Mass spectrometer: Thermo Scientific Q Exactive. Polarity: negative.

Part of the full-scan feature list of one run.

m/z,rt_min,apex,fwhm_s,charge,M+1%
150.056,2.77,1.6e5,3,-,-
225.031,2.77,1.4e5,6,-,-
264.636,2.78,6.8e5,4,2,26
668.535,2.78,5.0e5,2,-,-
547.294,2.78,3.6e5,6,-,-
76.970,2.78,2.7e5,12,-,-
666.534,2.78,2.3e5,3,-,-
199.133,2.78,2.2e5,4,-,-
611.524,2.78,1.9e5,4,-,-
156.963,2.78,1.7e5,3,-,-
390.534,2.78,8.5e5,3,-,-
417.588,2.78,8.4e5,2,-,-
179.038,2.78,8.2e5,80,-,-
659.546,2.78,5.6e5,5,1,49
373.258,2.78,4.6e5,5,-,-
503.207,2.78,3.6e5,3,-,-
130.944,2.78,3.0e5,8,-,-
555.317,2.78,2.8e5,2,-,-
79.957,2.78,2.7e5,3,-,-
473.282,2.78,2.7e5,4,-,-
297.621,2.78,2.3e5,3,-,-
459.332,2.78,2.2e5,2,-,-
301.015,2.78,2.1e5,2,-,-
97.450,2.78,1.9e5,2,-,-
652.293,2.78,1.9e5,2,-,-
669.163,2.78,1.7e5,6,-,-
223.133,2.79,6.9e5,8,-,-
453.203,2.79,5.9e5,5,-,-
412.343,2.79,4.8e5,5,-,-
407.256,2.79,3.1e5,5,-,-
418.047,2.79,2.7e5,4,-,-
99.926,2.79,1.7e5,1,-,-
110.958,2.79,3.5e5,4,-,-
419.243,2.79,1.4e5,5,-,-
391.052,2.79,1.3e5,3,-,-
297.243,2.80,6.7e5,6,-,-
371.281,2.80,6.0e5,5,-,-
451.205,2.80,5.9e5,5,-,-
373.278,2.80,2.2e5,2,-,-
352.321,2.80,1.9e5,2,-,-
299.043,2.80,3.1e5,5,-,-
423.686,2.80,2.9e5,3,-,-
163.076,2.80,2.1e5,2,-,-
201.113,2.80,1.9e5,2,-,-
250.027,2.80,1.8e5,4,-,-
330.252,2.80,1.4e5,2,-,-
315.057,2.81,3.4e5,5,-,-
154.014,2.81,2.3e5,3,-,-
91.022,2.81,1.7e5,4,-,-
253.087,2.81,1.4e5,2,-,-
329.190,2.81,8.0e5,5,-,-
449.173,2.81,7.7e5,5,1,30
451.305,2.81,6.2e5,6,1,39
532.031,2.81,5.7e5,4,-,-
255.104,2.81,3.8e5,3,-,-
122.975,2.81,2.8e5,10,-,-
437.239,2.81,1.5e5,2,-,-
129.092,2.82,8.7e5,6,-,-
447.062,2.82,6.0e5,12,-,-
457.186,2.82,2.9e5,4,-,-
347.243,2.82,1.6e5,6,-,-
172.957,2.82,1.5e5,9,-,-
361.041,2.82,1.3e5,3,-,-
411.114,2.82,1.1e5,3,-,-
493.122,2.83,6.0e5,4,1,36
363.264,2.83,4.5e5,6,-,-
743.472,2.83,4.4e5,4,1,64
298.046,2.83,3.0e5,7,-,-
85.029,2.83,2.7e5,11,-,-
260.034,2.83,2.4e5,3,-,-
264.625,2.83,2.4e5,5,-,-
479.337,2.83,2.0e5,5,-,-
79.957,2.83,1.5e5,2,-,-
108.021,2.83,1.4e5,4,-,-
361.477,2.83,1.4e5,4,-,-
359.207,2.83,1.4e5,5,-,-
123.045,2.83,1.3e5,2,-,-
135.971,2.83,3.8e5,30,-,-
239.128,2.83,2.3e5,5,-,-
195.139,2.83,2.2e5,7,-,-
472.893,2.83,1.9e5,4,-,-
415.138,2.83,1.7e5,3,-,-
327.181,2.83,1.7e5,3,-,-
547.080,2.83,1.5e5,3,-,-
285.207,2.83,1.5e5,7,-,-
133.066,2.83,1.4e5,4,-,-
613.956,2.84,3.4e5,4,-,-
611.958,2.84,3.3e5,4,-,-
468.159,2.84,2.7e5,8,-,-
215.014,2.84,2.3e5,9,-,-
803.494,2.84,2.0e5,3,1,49
577.374,2.84,1.8e5,10,-,-
254.881,2.84,1.7e5,2,-,-
449.060,2.84,1.3e5,3,-,-
202.051,2.84,1.3e5,5,-,-
330.193,2.84,1.1e5,2,-,-
175.024,2.84,3.4e5,6,-,-
827.400,2.84,2.3e5,2,-,-
473.548,2.84,2.3e5,4,-,-
570.170,2.84,2.2e5,3,-,-
297.170,2.84,2.1e5,13,-,-
409.271,2.84,1.8e5,4,-,-
476.191,2.84,1.6e5,4,-,-
157.050,2.84,1.6e5,10,-,-
228.204,2.84,1.5e5,6,-,-
377.282,2.84,1.4e5,4,-,-
445.316,2.84,1.3e5,5,-,-
95.980,2.84,1.2e5,8,-,-
197.118,2.84,1.1e5,10,-,-
333.228,2.85,5.6e5,5,-,-
313.119,2.85,5.4e5,5,-,-
461.347,2.85,3.0e5,5,-,-
459.201,2.85,2.9e5,5,-,-
299.259,2.85,2.6e5,5,-,-
455.220,2.85,2.5e5,4,-,-
448.064,2.85,2.2e5,5,-,-
472.884,2.85,2.0e5,5,-,-
568.172,2.85,2.0e5,2,-,-
305.248,2.85,1.9e5,13,-,-
473.540,2.85,1.8e5,3,-,-
519.202,2.85,1.7e5,5,-,-
198.113,2.85,1.6e5,5,-,-
549.079,2.85,1.5e5,2,-,-
127.040,2.85,1.4e5,14,-,-
265.127,2.85,1.4e5,2,-,-
252.884,2.85,1.3e5,3,-,-
403.269,2.85,6.1e5,5,1,23
478.226,2.85,3.9e5,5,1,36
533.217,2.85,2.9e5,4,-,-
180.842,2.85,2.1e5,6,-,-
155.071,2.85,1.9e5,12,-,-
165.055,2.85,1.8e5,6,-,-
373.296,2.86,2.5e5,4,-,-
431.314,2.86,1.7e5,2,-,-
96.009,2.86,1.5e5,71,-,-
118.030,2.86,1.5e5,7,-,-
385.165,2.86,1.3e5,3,-,-
351.146,2.86,1.3e5,5,-,-
277.155,2.86,1.2e5,3,-,-
152.035,2.86,1.2e5,22,-,-
300.026,2.86,1.1e5,4,-,-
365.196,2.86,1.1e5,9,-,-
120.016,2.86,1.1e5,8,-,-
448.216,2.86,4.2e5,5,1,27
162.056,2.86,3.9e5,5,-,-
465.103,2.86,3.0e5,4,-,-
375.042,2.86,2.9e5,5,-,-
453.221,2.86,2.7e5,4,-,-
227.128,2.86,2.5e5,7,-,-
116.050,2.86,2.3e5,5,-,-
178.844,2.86,2.3e5,7,-,-
264.073,2.86,2.3e5,4,-,-
492.278,2.86,2.1e5,5,-,-
335.151,2.86,2.0e5,6,-,-
288.619,2.86,1.9e5,7,-,-
225.113,2.86,1.6e5,7,-,-
486.231,2.86,1.6e5,4,-,-
193.123,2.86,1.4e5,6,-,-
436.291,2.86,1.4e5,2,-,-
139.076,2.86,1.3e5,7,-,-
249.149,2.86,1.2e5,10,-,-
352.212,2.86,1.2e5,10,-,-
183.066,2.87,5.2e5,12,-,-
462.231,2.87,3.8e5,8,-,-
264.631,2.87,3.1e5,4,-,-
467.103,2.87,2.7e5,4,-,-
283.155,2.87,2.3e5,9,-,-
136.040,2.87,2.2e5,4,-,-
343.131,2.87,1.7e5,4,-,-
269.212,2.87,1.2e5,5,-,-
267.160,2.87,1.1e5,10,-,-
174.059,2.87,3.6e5,6,-,-
374.045,2.87,3.5e5,6,-,-
255.009,2.87,2.9e5,5,-,-
225.124,2.87,2.2e5,4,-,-
926.471,2.87,1.9e5,2,1,56
385.178,2.87,1.8e5,4,-,-
505.186,2.87,1.5e5,3,-,-
215.165,2.87,1.5e5,5,-,-
357.013,2.87,1.2e5,5,-,-
314.123,2.87,1.1e5,2,-,-
460.216,2.88,5.2e5,6,1,31
436.140,2.88,4.8e5,5,1,33
149.060,2.88,1.6e5,6,-,-
113.024,2.88,1.5e5,5,-,-
221.104,2.88,1.4e5,10,-,-
301.005,2.88,1.2e5,6,-,-
113.061,2.88,1.2e5,13,-,-
430.354,2.88,1.1e5,2,-,-
464.247,2.88,3.1e5,7,-,-
100.004,2.88,2.6e5,7,-,-
448.174,2.88,1.6e5,5,-,-
99.045,2.88,1.5e5,17,-,-
209.118,2.88,1.2e5,7,-,-
466.263,2.88,1.1e5,6,-,-
490.263,2.89,5.1e5,7,1,32
923.503,2.89,1.7e5,6,1,63
331.191,2.89,1.6e5,6,-,-
269.139,2.89,1.5e5,8,-,-
271.155,2.89,1.3e5,8,-,-
173.118,2.89,1.3e5,6,-,-
503.337,2.89,1.2e5,5,-,-
149.009,2.89,7.0e5,5,-,-
166.040,2.89,6.9e5,4,-,-
226.060,2.89,3.3e5,4,-,-
351.217,2.89,2.9e5,14,-,-
241.108,2.89,1.6e5,8,-,-
462.253,2.89,1.1e5,6,-,-
185.118,2.90,2.2e5,6,-,-
681.376,2.90,1.9e5,7,1,45
390.546,2.90,1.3e5,2,-,-
417.600,2.90,1.2e5,2,-,-
313.238,2.90,5.1e5,6,-,-
140.035,2.90,4.7e5,26,-,-
135.045,2.90,3.4e5,22,-,-
514.666,2.90,2.9e5,2,-,-
140.919,2.90,2.8e5,7,-,-
151.040,2.90,2.6e5,12,-,-
704.295,2.90,2.1e5,4,1,40
281.139,2.90,1.4e5,8,-,-
461.249,2.91,6.4e5,5,2,48
270.617,2.91,4.8e5,6,2,41
361.223,2.91,1.9e5,6,-,-
211.097,2.91,1.8e5,7,-,-
157.087,2.91,1.5e5,6,-,-
511.899,2.91,1.1e5,2,-,-
513.911,2.91,4.4e5,4,1,29
184.025,2.91,3.5e5,14,-,-
122.033,2.91,3.3e5,13,-,-
389.529,2.91,3.2e5,3,1,24
514.646,2.91,2.8e5,3,1,29
142.917,2.91,2.8e5,8,-,-
574.268,2.91,2.6e5,5,1,34
96.045,2.91,2.3e5,25,-,-
169.087,2.91,1.7e5,8,-,-
183.102,2.91,1.4e5,9,-,-
279.160,2.91,1.3e5,6,-,-
454.051,2.91,1.2e5,4,-,-
462.196,2.91,1.1e5,6,-,-
340.184,2.91,1.1e5,5,-,-
333.207,2.92,2.2e5,5,-,-
199.097,2.92,1.4e5,11,-,-
518.284,2.92,1.4e5,4,-,-
314.242,2.92,1.1e5,6,-,-
171.102,2.92,5.2e5,9,-,-
185.082,2.92,1.4e5,18,-,-
431.337,2.92,1.1e5,6,-,-
491.358,2.93,8.1e5,4,1,28
271.625,2.93,5.5e5,9,2,26
260.104,2.93,4.1e5,5,-,-
405.285,2.93,3.3e5,5,-,-
287.150,2.93,1.9e5,4,-,-
127.076,2.93,1.5e5,11,-,-
345.192,2.93,1.3e5,7,-,-
317.175,2.93,1.2e5,5,-,-
112.985,2.93,1.1e5,10,-,-
325.166,2.93,1.1e5,8,-,-
241.039,2.93,7.8e5,3,-,-
479.373,2.93,4.2e5,4,1,38
209.045,2.93,3.7e5,5,-,-
357.061,2.93,1.5e5,5,-,-
461.311,2.93,1.4e5,6,-,-
301.060,2.93,1.3e5,4,-,-
242.038,2.93,1.3e5,3,-,-
206.082,2.94,3.5e5,5,-,-
311.222,2.94,1.4e5,6,-,-
333.192,2.94,1.8e5,8,-,-
347.207,2.94,1.8e5,6,-,-
421.155,2.94,1.3e5,4,-,-
427.031,2.95,1.2e5,3,-,-
277.015,2.95,2.6e5,4,-,-
461.181,2.95,1.9e5,5,-,-
434.200,2.95,1.4e5,6,-,-
296.110,2.95,1.1e5,6,-,-
436.216,2.96,3.0e5,5,1,29
439.282,2.97,8.8e5,4,1,23
412.216,2.97,5.1e5,5,1,27
146.024,2.97,2.6e5,6,-,-
449.173,2.97,2.1e5,4,-,-
135.894,2.97,2.1e5,4,-,-
365.015,2.97,1.3e5,4,-,-
391.197,2.97,1.3e5,9,-,-
414.232,2.97,1.1e5,3,-,-
132.900,2.97,1.1e5,3,-,-
467.314,2.97,1.1e5,4,-,-
136.891,2.97,5.8e5,3,-,-
408.185,2.97,5.2e5,4,1,22
194.057,2.97,2.3e5,4,-,-
339.145,2.97,2.3e5,4,-,-
166.062,2.97,2.1e5,6,-,-
504.242,2.97,1.6e5,5,-,-
150.056,2.98,1.6e5,6,-,-
70.946,2.98,1.1e5,2,-,-
353.013,2.99,6.4e5,4,1,25
317.160,2.99,6.6e5,6,-,-
384.185,2.99,2.3e5,5,-,-
300.025,2.99,2.0e5,4,-,-
160.043,2.99,1.7e5,6,-,-
301.023,2.99,1.3e5,5,-,-
353.137,2.99,1.1e5,3,-,-
342.134,3.00,1.5e5,4,-,-
228.044,3.00,1.4e5,6,-,-
337.215,3.00,1.2e5,3,-,-
278.153,3.00,1.1e5,3,-,-
305.175,3.00,1.1e5,6,-,-
531.282,3.00,2.3e5,3,-,-
283.191,3.00,1.5e5,5,-,-
525.215,3.00,1.1e5,4,-,-
427.169,3.01,5.0e5,6,1,29
101.061,3.01,4.4e5,92,-,-
400.180,3.01,2.0e5,5,-,-
377.218,3.01,1.8e5,5,-,-
361.181,3.01,1.5e5,5,-,-
482.257,3.01,1.3e5,3,-,-
511.703,3.01,1.1e5,3,-,-
285.207,3.01,7.8e5,5,1,18
331.142,3.01,4.9e5,4,2,34
697.355,3.01,2.8e5,5,-,-
608.300,3.01,2.2e5,6,-,-
524.656,3.01,2.1e5,3,-,-
299.186,3.01,1.8e5,8,-,-
200.050,3.01,1.7e5,8,-,-
434.161,3.01,1.7e5,5,-,-
933.533,3.01,1.6e5,5,-,-
271.191,3.01,1.5e5,5,-,-
751.433,3.01,1.4e5,5,-,-
245.139,3.01,1.2e5,6,-,-
502.293,3.01,1.2e5,4,-,-
708.445,3.01,1.2e5,5,-,-
576.330,3.01,1.1e5,2,-,-
595.288,3.02,8.8e5,5,1,34
478.294,3.02,8.4e5,5,1,29
305.160,3.02,8.1e5,5,1,20
632.300,3.02,7.6e5,7,1,31
568.361,3.02,6.6e5,5,-,-
257.176,3.02,5.0e5,5,1,21
620.334,3.02,4.9e5,5,1,38
462.285,3.02,4.7e5,6,1,40
433.235,3.02,4.3e5,6,1,24
457.235,3.02,4.2e5,6,1,26
451.213,3.02,3.4e5,4,1,31
285.126,3.02,3.4e5,6,-,-
597.304,3.02,3.3e5,5,1,43
645.304,3.02,2.9e5,4,-,-
435.251,3.02,2.7e5,6,-,-
331.176,3.02,2.6e5,6,-,-
367.213,3.02,2.4e5,5,-,-
525.664,3.02,2.3e5,5,2,61
929.528,3.02,1.9e5,5,-,-
680.414,3.02,1.9e5,5,-,-
354.134,3.02,1.9e5,4,-,-
369.228,3.02,1.9e5,5,-,-
171.056,3.02,1.8e5,6,-,-
428.211,3.02,1.7e5,5,-,-
588.330,3.02,1.6e5,5,-,-
228.160,3.02,1.4e5,4,-,-
453.131,3.02,1.4e5,5,-,-
231.123,3.02,1.3e5,5,-,-
318.164,3.02,1.3e5,8,-,-
143.071,3.02,1.3e5,34,-,-
554.756,3.02,1.3e5,2,-,-
341.137,3.02,1.3e5,6,-,-
466.293,3.02,1.2e5,6,-,-
383.207,3.02,1.2e5,5,-,-
326.158,3.02,1.2e5,2,-,-
628.360,3.02,8.8e5,4,1,37
661.275,3.02,7.6e5,6,1,33
643.288,3.02,7.2e5,5,1,34
544.267,3.02,6.5e5,6,1,31
524.298,3.02,6.3e5,6,1,33
584.356,3.02,6.2e5,5,1,33
319.176,3.02,5.6e5,6,1,16
174.056,3.02,5.0e5,5,-,-
571.288,3.02,4.6e5,5,1,27
178.051,3.02,4.0e5,8,-,-
508.341,3.02,4.0e5,6,1,31
540.330,3.02,3.5e5,4,-,-
496.267,3.02,2.9e5,5,-,-
634.316,3.02,2.8e5,7,-,-
190.050,3.02,2.7e5,5,-,-
225.007,3.02,2.4e5,7,-,-
99.008,3.02,2.3e5,6,-,-
628.325,3.02,2.3e5,4,-,-
552.330,3.02,2.2e5,4,-,-
723.401,3.02,1.8e5,5,-,-
399.679,3.02,1.8e5,3,-,-
440.162,3.02,1.8e5,5,-,-
429.165,3.02,1.7e5,4,-,-
485.091,3.02,1.7e5,7,-,-
570.340,3.02,1.6e5,5,-,-
315.181,3.02,1.5e5,6,-,-
474.147,3.02,1.4e5,5,-,-
681.355,3.02,1.4e5,6,-,-
594.341,3.02,1.3e5,5,-,-
385.223,3.02,1.3e5,5,-,-
596.392,3.02,1.3e5,4,-,-
552.308,3.02,1.3e5,5,-,-
419.666,3.02,1.2e5,4,-,-
522.252,3.02,1.1e5,5,-,-
636.331,3.02,1.1e5,6,-,-
